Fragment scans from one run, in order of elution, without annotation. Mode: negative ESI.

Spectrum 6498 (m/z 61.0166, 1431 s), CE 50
Dominant: [60.992]
Trace: [60.967 61.016]

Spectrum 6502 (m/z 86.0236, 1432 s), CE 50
Dominant: [86.024]
Minor: [50.524 66.103 68.013 72.000 77.593 81.504]

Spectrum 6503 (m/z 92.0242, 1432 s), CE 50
Dominant: [65.013]
Major: [92.024]
Minor: [50.002]

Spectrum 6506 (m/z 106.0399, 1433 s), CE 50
Dominant: [106.040]
Major: [64.018 65.013]
Trace: [79.029]

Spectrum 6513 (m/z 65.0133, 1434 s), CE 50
Dominant: [65.013]
Minor: [64.005]

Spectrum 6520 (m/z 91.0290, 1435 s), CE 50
Dominant: [91.029]
Major: [50.002 74.990]
Minor: [64.018]
Trace: [58.978 59.013 59.966 63.931 64.005 65.013]

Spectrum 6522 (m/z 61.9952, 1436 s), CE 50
Dominant: [61.987]
Major: [61.995]
Trace: [60.992]

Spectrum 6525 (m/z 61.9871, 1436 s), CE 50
Dominant: [61.987]
Major: [61.995]
Trace: [61.961]

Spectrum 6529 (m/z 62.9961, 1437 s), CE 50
Dominant: [62.996]
Trace: [54.895 57.003 60.992]

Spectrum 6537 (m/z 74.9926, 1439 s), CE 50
Dominant: [74.993]
Trace: [57.992 72.992]

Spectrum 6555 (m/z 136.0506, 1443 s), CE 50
Dominant: [65.013 95.024 96.032 106.040 109.040 109.941 118.040 136.051]
Major: [50.949 82.087 94.074]

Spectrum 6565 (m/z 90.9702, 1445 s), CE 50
Dominant: [90.970]
Major: [50.002 74.990]
Trace: [59.013 59.966 64.018 65.013 80.018]

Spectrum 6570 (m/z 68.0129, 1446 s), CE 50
Dominant: [50.002 68.013]
Trace: [65.997]

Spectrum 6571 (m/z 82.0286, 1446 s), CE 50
Dominant: [82.029]
Minor: [64.018 65.997]
Trace: [51.046 55.018 56.931 66.009]

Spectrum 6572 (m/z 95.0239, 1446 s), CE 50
Dominant: [76.969]
Major: [95.024]
Minor: [50.002 68.013]
Trace: [67.029]

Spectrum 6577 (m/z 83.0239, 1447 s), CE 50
Dominant: [83.024]
Minor: [65.013]
Trace: [56.000 65.997 68.000]

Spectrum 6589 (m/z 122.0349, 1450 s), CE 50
Dominant: [79.029 82.016 122.035]
Major: [65.013 92.024 95.024]
Minor: [66.034 67.029 94.029]

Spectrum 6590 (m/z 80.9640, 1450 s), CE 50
Dominant: [80.964]
Minor: [65.013]
Trace: [64.018 66.930]

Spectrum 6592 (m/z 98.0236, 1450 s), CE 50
Dominant: [98.024]
Minor: [66.009 70.029 80.013 80.024]

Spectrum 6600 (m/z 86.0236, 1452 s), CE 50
Dominant: [86.024]
Minor: [68.013]
Trace: [54.526 57.992 63.572 66.388 70.322]

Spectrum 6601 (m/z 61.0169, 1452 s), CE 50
Dominant: [60.992]
Trace: [60.967 61.018]

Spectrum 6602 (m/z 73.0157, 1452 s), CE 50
Dominant: [73.016]
Minor: [57.992 61.848 69.353]

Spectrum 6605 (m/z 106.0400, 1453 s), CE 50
Dominant: [106.040]
Major: [65.013]
Minor: [64.018]
Trace: [79.029]

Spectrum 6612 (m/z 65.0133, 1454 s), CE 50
Dominant: [65.013]
Minor: [64.005]

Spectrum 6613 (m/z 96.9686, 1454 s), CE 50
Dominant: [78.958]
Major: [78.966]
Minor: [50.041 56.905 72.035 79.956 80.916 82.016]

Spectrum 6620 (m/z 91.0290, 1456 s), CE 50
Dominant: [91.029]
Major: [50.002 74.990]
Minor: [64.018]
Trace: [50.999 59.013 59.966 65.013 79.039]

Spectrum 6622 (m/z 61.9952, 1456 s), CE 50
Dominant: [61.987]
Major: [61.995]

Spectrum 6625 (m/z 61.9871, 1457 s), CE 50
Dominant: [61.987]
Major: [61.995]

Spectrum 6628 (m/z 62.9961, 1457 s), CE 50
Dominant: [62.996]
Trace: [56.961]

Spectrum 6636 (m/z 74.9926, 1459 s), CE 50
Dominant: [74.993]
Trace: [57.992 72.992]

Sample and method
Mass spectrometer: Q Exactive
Run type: pooled QC
Method: data-dependent acquisition, negative mode, collision energy 50
This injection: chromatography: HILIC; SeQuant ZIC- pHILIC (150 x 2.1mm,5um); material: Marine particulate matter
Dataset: Homarine catabolism: Isotope-tracing metabolomics experiments for cruise TN397
